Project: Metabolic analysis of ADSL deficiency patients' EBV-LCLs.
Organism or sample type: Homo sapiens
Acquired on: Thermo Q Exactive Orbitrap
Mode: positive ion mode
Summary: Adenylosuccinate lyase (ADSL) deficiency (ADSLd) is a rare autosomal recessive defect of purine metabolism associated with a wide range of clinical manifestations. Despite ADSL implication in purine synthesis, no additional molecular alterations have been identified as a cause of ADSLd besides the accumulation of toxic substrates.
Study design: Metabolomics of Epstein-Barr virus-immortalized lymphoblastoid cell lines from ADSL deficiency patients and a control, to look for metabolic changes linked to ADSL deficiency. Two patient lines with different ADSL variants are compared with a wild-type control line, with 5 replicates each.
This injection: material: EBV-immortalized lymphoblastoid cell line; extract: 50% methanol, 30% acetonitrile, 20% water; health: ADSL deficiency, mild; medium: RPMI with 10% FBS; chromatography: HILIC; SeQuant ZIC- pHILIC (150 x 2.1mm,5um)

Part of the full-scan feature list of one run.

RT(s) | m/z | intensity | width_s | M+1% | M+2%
341 | 362.023 | 7.5e4 | 33 | - | -
341 | 152.082 | 7.3e4 | 56 | - | -
341 | 151.112 | 7.3e4 | 24 | - | -
342 | 113.035 | 1.2e5 | 23 | - | -
344 | 111.067 | 3.2e5 | 226 | - | -
344 | 430.071 | 9.0e4 | 49 | - | -
344 | 101.075 | 8.0e4 | 13 | - | -
345 | 97.991 | 1.1e5 | 83 | - | -
345 | 212.033 | 9.9e4 | 66 | - | -
345 | 153.091 | 7.9e4 | 20 | - | -
345 | 178.107 | 7.3e4 | 27 | - | -
346 | 190.127 | 1.3e5 | 35 | - | -
346 | 123.040 | 8.4e4 | 61 | - | -
346 | 215.023 | 7.8e4 | 85 | - | -
347 | 338.161 | 8.5e4 | 28 | - | -
347 | 225.148 | 7.9e4 | 39 | - | -
349 | 540.447 | 7.8e4 | 63 | - | -
350 | 118.082 | 7.3e4 | 15 | - | -
351 | 202.043 | 7.3e4 | 14 | - | -
352 | 244.079 | 1.8e5 | 72 | - | -
352 | 168.069 | 8.8e4 | 47 | - | -
354 | 86.096 | 4.4e5 | 5 | - | -
354 | 98.984 | 3.1e5 | 14 | - | -
354 | 212.087 | 2.6e5 | 38 | - | -
354 | 245.150 | 1.4e5 | 11 | - | -
354 | 152.057 | 1.3e5 | 16 | - | -
354 | 101.068 | 7.7e4 | 14 | - | -
354 | 199.180 | 7.5e4 | 112 | - | -
354 | 611.184 | 7.2e4 | 66 | - | -
355 | 174.039 | 2.3e5 | 16 | - | -
355 | 173.081 | 7.3e4 | 13 | - | -
356 | 188.092 | 2.0e5 | 105 | - | -
356 | 220.182 | 9.6e4 | 86 | - | -
356 | 786.599 | 9.0e4 | 25 | - | -
356 | 172.110 | 8.8e4 | 68 | - | -
356 | 175.108 | 8.4e4 | 16 | - | -
356 | 214.107 | 8.1e4 | 53 | - | -
356 | 128.082 | 7.9e4 | 10 | - | -
356 | 98.096 | 7.7e4 | 25 | - | -
356 | 212.179 | 7.4e4 | 34 | - | -
357 | 188.054 | 5.9e5 | 20 | - | -
357 | 212.106 | 2.7e5 | 45 | - | -
357 | 314.179 | 8.6e4 | 18 | - | -
357 | 238.165 | 7.3e4 | 8 | - | -
357 | 201.160 | 7.3e4 | 13 | - | -
357 | 520.332 | 7.2e4 | 29 | - | -
359 | 72.081 | 7.3e5 | 11 | - | -
359 | 203.139 | 5.9e5 | 25 | - | -
359 | 214.099 | 2.8e5 | 45 | - | -
359 | 276.065 | 1.9e5 | 19 | - | -
359 | 356.218 | 1.7e5 | 20 | - | -
359 | 118.082 | 1.1e5 | 20 | - | -
359 | 212.109 | 1.1e5 | 20 | - | -
359 | 212.125 | 1.0e5 | 14 | - | -
359 | 314.160 | 8.1e4 | 20 | - | -
360 | 166.072 | 4.3e5 | 21 | - | -
360 | 126.143 | 3.2e5 | 19 | - | -
360 | 128.143 | 2.6e5 | 15 | - | -
360 | 225.123 | 1.3e5 | 9 | - | -
360 | 381.188 | 1.3e5 | 6 | - | -
360 | 120.091 | 8.8e4 | 23 | - | -
360 | 248.150 | 8.5e4 | 6 | - | -
360 | 188.958 | 7.7e4 | 5 | - | -
360 | 212.078 | 7.2e4 | 23 | - | -
361 | 316.057 | 1.1e5 | 14 | - | -
361 | 412.351 | 1.0e5 | 25 | - | -
361 | 215.077 | 8.4e4 | 20 | - | -
361 | 401.194 | 8.2e4 | 14 | - | -
361 | 166.107 | 7.8e4 | 13 | - | -
363 | 126.129 | 3.0e5 | 23 | - | -
363 | 168.166 | 3.0e5 | 19 | - | -
363 | 79.125 | 2.7e5 | 18 | - | -
363 | 365.272 | 2.7e5 | 18 | - | -
363 | 159.113 | 2.6e5 | 21 | - | -
363 | 191.111 | 2.5e5 | 109 | - | -
363 | 176.092 | 1.5e5 | 80 | - | -
363 | 456.131 | 1.3e5 | 18 | - | -
363 | 434.312 | 1.3e5 | 8 | - | -
363 | 118.091 | 1.2e5 | 14 | - | -
363 | 394.189 | 9.7e4 | 30 | - | -
363 | 312.180 | 9.3e4 | 15 | - | -
363 | 119.083 | 7.7e4 | 13 | - | -
363 | 318.155 | 7.5e4 | 23 | - | -
363 | 423.175 | 7.2e4 | 9 | - | -
364 | 103.125 | 5.4e5 | 18 | - | -
364 | 210.093 | 5.1e5 | 20 | - | -
364 | 170.100 | 5.0e5 | 19 | - | -
364 | 126.122 | 4.9e5 | 14 | - | -
364 | 126.151 | 4.1e5 | 14 | - | -
364 | 452.137 | 3.9e5 | 25 | - | -
364 | 508.347 | 3.2e5 | 21 | - | -
364 | 212.085 | 2.9e5 | 53 | - | -
364 | 337.224 | 1.9e5 | 23 | - | -
364 | 317.211 | 1.6e5 | 14 | - | -
364 | 222.170 | 1.3e5 | 97 | - | -
364 | 212.064 | 1.3e5 | 10 | - | -
364 | 126.147 | 1.2e5 | 24 | - | -
364 | 365.207 | 1.2e5 | 21 | - | -
364 | 140.068 | 1.1e5 | 16 | - | -
364 | 438.305 | 1.1e5 | 18 | - | -
364 | 366.284 | 9.7e4 | 16 | - | -
364 | 211.127 | 9.5e4 | 8 | - | -
364 | 126.112 | 9.0e4 | 10 | - | -
364 | 365.252 | 7.2e4 | 16 | - | -
365 | 206.102 | 2.1e5 | 33 | - | -
365 | 109.076 | 1.1e5 | 13 | - | -
365 | 247.129 | 9.8e4 | 9 | - | -
366 | 127.134 | 4.4e5 | 19 | - | -
366 | 196.080 | 2.4e5 | 33 | - | -
366 | 760.584 | 2.0e5 | 23 | 54 | -
366 | 220.106 | 1.4e5 | 20 | - | -
366 | 212.128 | 1.2e5 | 9 | - | -
366 | 212.082 | 1.0e5 | 6 | - | -
366 | 211.144 | 8.5e4 | 18 | - | -
366 | 226.180 | 8.4e4 | 11 | - | -
368 | 454.134 | 3.8e5 | 25 | - | -
368 | 215.094 | 1.5e5 | 19 | - | -
368 | 101.107 | 1.3e5 | 92 | - | -
368 | 342.202 | 1.2e5 | 8 | - | -
368 | 190.050 | 1.0e5 | 15 | - | -
368 | 509.350 | 8.9e4 | 18 | - | -
369 | 224.128 | 2.4e5 | 20 | - | -
369 | 203.103 | 2.2e5 | 29 | - | -
369 | 212.104 | 2.1e5 | 33 | - | -
369 | 288.253 | 1.4e5 | 11 | - | -
369 | 232.118 | 1.3e5 | 15 | - | -
369 | 215.103 | 1.2e5 | 4 | - | -
369 | 155.081 | 1.1e5 | 9 | - | -
369 | 210.113 | 9.8e4 | 87 | - | -
370 | 180.045 | 1.6e5 | 110 | - | -
370 | 244.129 | 1.3e5 | 26 | - | -
370 | 199.108 | 1.1e5 | 41 | - | -
370 | 228.059 | 1.1e5 | 9 | - | -
370 | 401.247 | 9.6e4 | 71 | - | -
370 | 154.134 | 9.2e4 | 18 | - | -
370 | 212.109 | 9.2e4 | 6 | - | -
370 | 732.552 | 8.8e4 | 19 | - | -
370 | 182.081 | 7.6e4 | 35 | - | -
371 | 126.098 | 2.3e5 | 15 | - | -
371 | 89.071 | 1.1e5 | 18 | - | -
371 | 302.147 | 8.2e4 | 18 | - | -
371 | 208.119 | 7.8e4 | 11 | - | -
373 | 174.112 | 1.4e5 | 16 | - | -
373 | 229.118 | 1.3e5 | 9 | - | -
373 | 257.186 | 1.1e5 | 8 | - | -
373 | 212.063 | 1.0e5 | 10 | - | -
373 | 184.133 | 1.0e5 | 14 | - | -
373 | 142.117 | 9.2e4 | 10 | - | -
373 | 172.133 | 8.6e4 | 21 | - | -
373 | 152.082 | 7.6e4 | 11 | - | -
374 | 126.153 | 1.7e5 | 20 | - | -
374 | 537.165 | 1.1e5 | 9 | - | -
374 | 406.203 | 1.0e5 | 10 | - | -
375 | 126.123 | 2.0e5 | 6 | - | -
375 | 140.071 | 1.1e5 | 20 | - | -
375 | 170.129 | 9.7e4 | 24 | - | -
375 | 133.076 | 9.4e4 | 9 | - | -
375 | 84.057 | 8.8e4 | 16 | - | -
375 | 169.134 | 8.6e4 | 18 | - | -
376 | 273.167 | 3.3e5 | 6 | - | -
376 | 98.984 | 2.9e5 | 9 | - | -
376 | 215.125 | 2.8e5 | 5 | - | -
376 | 229.141 | 1.9e5 | 15 | - | -
376 | 125.084 | 1.4e5 | 23 | - | -
376 | 394.289 | 1.3e5 | 18 | - | -
376 | 256.175 | 1.2e5 | 11 | - | -
376 | 244.118 | 1.2e5 | 11 | - | -
376 | 149.100 | 1.2e5 | 8 | - | -
376 | 183.078 | 9.4e4 | 8 | - | -
378 | 118.075 | 9.1e5 | 9 | - | -
378 | 194.102 | 5.8e5 | 21 | - | -
378 | 157.170 | 5.1e5 | 228 | - | -
378 | 185.165 | 3.0e5 | 20 | - | -
378 | 102.068 | 1.3e5 | 16 | - | -
378 | 107.070 | 1.1e5 | 10 | - | -
378 | 248.150 | 9.1e4 | 5 | - | -
378 | 376.259 | 8.5e4 | 14 | - | -
378 | 223.169 | 8.3e4 | 15 | - | -
379 | 130.159 | 7.5e5 | 24 | - | -
379 | 366.051 | 1.3e5 | 16 | - | -
379 | 152.071 | 1.2e5 | 6 | - | -
379 | 181.008 | 1.1e5 | 16 | - | -
380 | 138.055 | 1.5e5 | 14 | - | -
380 | 349.994 | 1.1e5 | 13 | - | -
381 | 94.065 | 1.8e5 | 15 | - | -
381 | 481.114 | 1.4e5 | 5 | - | -
381 | 355.206 | 1.3e5 | 35 | - | -
383 | 444.068 | 5.5e5 | 40 | 13 | 43
383 | 351.991 | 1.4e5 | 10 | - | -
384 | 193.095 | 2.6e5 | 50 | - | -
384 | 292.036 | 2.6e5 | 18 | - | -
384 | 253.970 | 1.9e5 | 9 | - | -
384 | 98.984 | 1.9e5 | 25 | - | -
384 | 116.042 | 1.9e5 | 19 | - | -
385 | 116.104 | 6.3e5 | 11 | - | -
385 | 275.952 | 1.9e5 | 16 | - | -
386 | 192.074 | 5.5e5 | 12 | - | -
386 | 80.948 | 3.6e5 | 43 | - | -
386 | 217.993 | 1.7e5 | 15 | - | -
388 | 82.053 | 5.8e5 | 367 | - | -
388 | 101.060 | 1.5e5 | 10 | - | -
390 | 116.055 | 7.1e5 | 20 | - | -
390 | 498.281 | 3.9e5 | 20 | - | -
391 | 160.097 | 6.3e5 | 26 | - | -
391 | 442.071 | 5.9e5 | 36 | - | -
391 | 198.089 | 2.3e5 | 16 | - | -
391 | 201.061 | 9.9e4 | 21 | - | -
393 | 116.092 | 5.7e5 | 16 | - | -
393 | 86.096 | 4.4e5 | 11 | - | -
393 | 195.088 | 4.2e5 | 69 | - | -
393 | 116.375 | 1.6e5 | 15 | - | -
393 | 407.098 | 8.6e4 | 20 | - | -
394 | 275.097 | 2.1e5 | 16 | - | -
394 | 196.011 | 1.0e5 | 12 | - | -
395 | 116.061 | 7.6e5 | 14 | - | -
395 | 253.116 | 5.8e5 | 16 | - | -
395 | 333.056 | 3.1e5 | 15 | - | -
396 | 116.088 | 5.9e5 | 16 | - | -
396 | 116.051 | 4.6e5 | 19 | - | -
396 | 125.107 | 2.3e5 | 201 | - | -
396 | 115.768 | 2.3e5 | 10 | - | -
396 | 346.032 | 7.4e4 | 8 | - | -
398 | 255.967 | 1.1e5 | 18 | - | -
398 | 484.095 | 7.9e4 | 8 | - | -
399 | 354.202 | 7.7e5 | 35 | - | -
399 | 116.095 | 3.4e5 | 19 | - | -
399 | 108.081 | 2.6e5 | 21 | - | -
400 | 116.048 | 4.8e5 | 9 | - | -
400 | 116.093 | 3.8e5 | 18 | - | -
400 | 311.074 | 2.1e5 | 11 | - | -
400 | 196.080 | 1.9e5 | 26 | - | -
400 | 232.137 | 1.6e5 | 16 | - | -
400 | 428.239 | 1.1e5 | 23 | - | -
400 | 716.024 | 8.7e4 | 15 | - | -
400 | 200.008 | 7.3e4 | 14 | - | -
401 | 329.154 | 3.4e5 | 10 | - | -
401 | 719.056 | 2.0e5 | 9 | - | -
401 | 154.026 | 1.9e5 | 24 | - | -
401 | 297.080 | 1.7e5 | 10 | - | -
403 | 194.048 | 8.2e5 | 24 | - | -
403 | 214.099 | 3.7e5 | 25 | - | -
403 | 212.106 | 3.1e5 | 19 | - | -
403 | 338.050 | 1.8e5 | 9 | - | -
403 | 98.060 | 1.7e5 | 26 | - | -
403 | 253.970 | 1.6e5 | 13 | - | -
403 | 212.065 | 8.6e4 | 14 | - | -
404 | 713.066 | 8.4e5 | 14 | - | -
404 | 711.069 | 7.4e5 | 14 | - | -
404 | 715.063 | 7.2e5 | 13 | - | -
404 | 203.139 | 1.7e5 | 10 | - | -
404 | 496.421 | 1.7e5 | 144 | - | -
404 | 101.107 | 1.4e5 | 8 | - | -
404 | 499.056 | 1.3e5 | 10 | - | -
405 | 104.107 | 8.4e5 | 28 | - | -
405 | 717.061 | 4.6e5 | 10 | - | -
405 | 709.071 | 3.4e5 | 14 | - | -
405 | 212.084 | 2.8e5 | 15 | - | -
405 | 199.108 | 1.9e5 | 29 | - | -
405 | 251.175 | 1.5e5 | 9 | - | -
406 | 90.091 | 8.8e5 | 25 | - | -
406 | 86.096 | 5.8e5 | 6 | - | -
406 | 116.107 | 3.1e5 | 5 | - | -
406 | 718.020 | 1.9e5 | 10 | - | -
406 | 215.094 | 1.6e5 | 9 | - | -
408 | 135.102 | 2.5e5 | 63 | - | -
408 | 167.081 | 1.6e5 | 5 | - | -
408 | 277.949 | 1.2e5 | 11 | - | -
408 | 351.991 | 1.2e5 | 14 | - | -
409 | 212.085 | 2.5e5 | 50 | - | -
409 | 275.952 | 1.3e5 | 13 | - | -
409 | 82.945 | 1.2e5 | 39 | - | -
409 | 720.018 | 9.3e4 | 13 | - | -
410 | 198.011 | 1.9e5 | 26 | - | -
410 | 133.061 | 1.6e5 | 8 | - | -
410 | 191.128 | 1.2e5 | 16 | - | -
410 | 212.078 | 8.3e4 | 20 | - | -
411 | 394.289 | 8.6e4 | 24 | - | -
411 | 145.134 | 8.3e4 | 35 | - | -
411 | 165.102 | 7.8e4 | 11 | - | -
411 | 338.161 | 7.4e4 | 6 | - | -
413 | 98.984 | 2.6e5 | 11 | - | -
413 | 212.128 | 1.2e5 | 29 | - | -
413 | 366.051 | 1.2e5 | 8 | - | -
413 | 89.071 | 1.1e5 | 24 | - | -
413 | 217.118 | 1.1e5 | 16 | - | -
413 | 115.050 | 1.0e5 | 14 | - | -
413 | 191.082 | 8.9e4 | 34 | - | -
413 | 168.102 | 8.5e4 | 21 | - | -
413 | 570.457 | 7.9e4 | 4 | - | -
413 | 199.072 | 7.6e4 | 9 | - | -
413 | 407.953 | 7.2e4 | 6 | - | -
414 | 282.120 | 4.9e5 | 20 | 20 | -
414 | 123.055 | 4.7e5 | 163 | - | -
414 | 134.081 | 1.3e5 | 23 | - | -
414 | 196.865 | 1.0e5 | 9 | - | -
414 | 115.095 | 1.0e5 | 38 | - | -
414 | 262.144 | 7.8e4 | 16 | - | -
415 | 116.060 | 1.5e5 | 6 | - | -
415 | 176.092 | 1.1e5 | 41 | - | -
415 | 306.181 | 1.0e5 | 39 | - | -
415 | 198.862 | 9.9e4 | 11 | - | -
415 | 212.109 | 7.5e4 | 30 | - | -
415 | 237.123 | 7.4e4 | 34 | - | -
415 | 251.164 | 7.3e4 | 8 | - | -
416 | 261.121 | 5.1e5 | 18 | - | -
416 | 139.050 | 1.6e5 | 10 | - | -
416 | 298.097 | 9.8e4 | 31 | - | -
416 | 296.150 | 9.4e4 | 21 | - | -
416 | 140.071 | 9.3e4 | 26 | - | -
416 | 365.207 | 9.0e4 | 24 | - | -
416 | 294.032 | 8.7e4 | 15 | - | -
416 | 89.079 | 8.7e4 | 24 | - | -
416 | 153.091 | 7.4e4 | 20 | - | -
416 | 109.101 | 7.2e4 | 28 | - | -
418 | 146.081 | 2.7e5 | 26 | - | -
418 | 173.092 | 1.6e5 | 29 | - | -
418 | 280.165 | 1.4e5 | 24 | - | -
418 | 126.091 | 1.0e5 | 24 | - | -
418 | 336.311 | 9.0e4 | 25 | - | -
418 | 342.202 | 8.7e4 | 24 | - | -
418 | 203.103 | 8.2e4 | 42 | - | -
418 | 247.129 | 7.2e4 | 10 | - | -
419 | 270.181 | 1.9e5 | 19 | - | -
419 | 160.108 | 1.1e5 | 14 | - | -
419 | 236.149 | 8.2e4 | 38 | - | -
419 | 540.446 | 8.0e4 | 25 | - | -
420 | 237.170 | 9.6e4 | 18 | - | -
420 | 159.076 | 8.7e4 | 29 | - | -
420 | 167.095 | 7.9e4 | 23 | - | -
420 | 188.128 | 7.2e4 | 25 | - | -
421 | 275.258 | 1.0e5 | 18 | - | -
421 | 302.147 | 9.9e4 | 13 | - | -
421 | 144.066 | 9.3e4 | 31 | - | -
421 | 199.180 | 9.2e4 | 8 | - | -
421 | 214.117 | 8.9e4 | 49 | - | -
421 | 401.247 | 8.6e4 | 9 | - | -
421 | 172.170 | 8.5e4 | 20 | - | -
421 | 181.122 | 7.6e4 | 19 | - | -
421 | 143.076 | 7.4e4 | 8 | - | -
421 | 79.029 | 7.3e4 | 9 | - | -
423 | 215.125 | 2.9e5 | 26 | - | -
423 | 98.984 | 2.8e5 | 8 | - | -
423 | 273.167 | 2.6e5 | 8 | - | -
423 | 202.107 | 1.4e5 | 14 | - | -
423 | 229.141 | 1.4e5 | 18 | - | -
423 | 139.050 | 1.2e5 | 15 | - | -
423 | 179.128 | 1.2e5 | 26 | - | -
423 | 239.089 | 1.1e5 | 25 | - | -
423 | 226.069 | 9.7e4 | 18 | - | -
423 | 434.312 | 8.4e4 | 23 | - | -
423 | 200.128 | 8.3e4 | 39 | - | -
423 | 74.060 | 8.1e4 | 16 | - | -
423 | 144.079 | 8.1e4 | 25 | - | -
423 | 150.113 | 7.9e4 | 19 | - | -
423 | 210.113 | 7.8e4 | 21 | - | -
423 | 223.169 | 7.6e4 | 23 | - | -
424 | 241.155 | 6.6e5 | 208 | - | -
424 | 126.055 | 5.1e5 | 59 | - | -
424 | 405.200 | 4.7e5 | 138 | 24 | -
424 | 191.093 | 1.4e5 | 38 | - | -
424 | 546.488 | 8.5e4 | 11 | - | -
424 | 244.079 | 8.5e4 | 24 | - | -
424 | 206.102 | 7.5e4 | 13 | - | -
425 | 208.108 | 2.4e5 | 173 | - | -
425 | 212.128 | 1.2e5 | 9 | - | -
425 | 197.117 | 1.0e5 | 21 | - | -
425 | 211.105 | 9.8e4 | 11 | - | -
425 | 288.253 | 8.4e4 | 29 | - | -
425 | 101.068 | 7.7e4 | 40 | - | -
425 | 100.039 | 7.2e4 | 13 | - | -
426 | 136.076 | 8.5e5 | 30 | - | -
426 | 229.155 | 1.0e5 | 19 | - | -
426 | 483.408 | 7.4e4 | 43 | - | -
428 | 400.244 | 3.5e5 | 203 | - | -
428 | 250.988 | 1.2e5 | 28 | - | -
428 | 169.134 | 7.9e4 | 38 | - | -
430 | 175.108 | 7.2e4 | 25 | - | -
431 | 98.984 | 2.7e5 | 11 | - | -
431 | 190.127 | 1.3e5 | 35 | - | -
433 | 226.045 | 2.1e5 | 23 | - | -
433 | 203.053 | 1.7e5 | 25 | - | -
433 | 286.201 | 9.5e4 | 42 | - | -
433 | 184.097 | 8.9e4 | 29 | - | -
433 | 158.118 | 8.1e4 | 24 | - | -
434 | 236.113 | 8.0e4 | 38 | - | -
435 | 132.102 | 4.8e5 | 208 | - | -
435 | 118.123 | 1.7e5 | 13 | - | -
435 | 144.066 | 1.2e5 | 5 | - | -
435 | 227.139 | 1.0e5 | 16 | - | -
435 | 143.076 | 8.9e4 | 11 | - | -
437 | 123.044 | 2.6e5 | 20 | - | -
438 | 248.027 | 2.2e5 | 19 | - | -
438 | 185.092 | 1.9e5 | 43 | - | -
438 | 152.071 | 1.6e5 | 43 | - | -
438 | 101.060 | 1.5e5 | 43 | - | -
438 | 206.140 | 1.4e5 | 39 | - | -
438 | 147.044 | 1.3e5 | 21 | - | -
438 | 110.060 | 1.2e5 | 35 | - | -
438 | 174.112 | 1.2e5 | 36 | - | -
438 | 180.102 | 1.1e5 | 42 | - | -
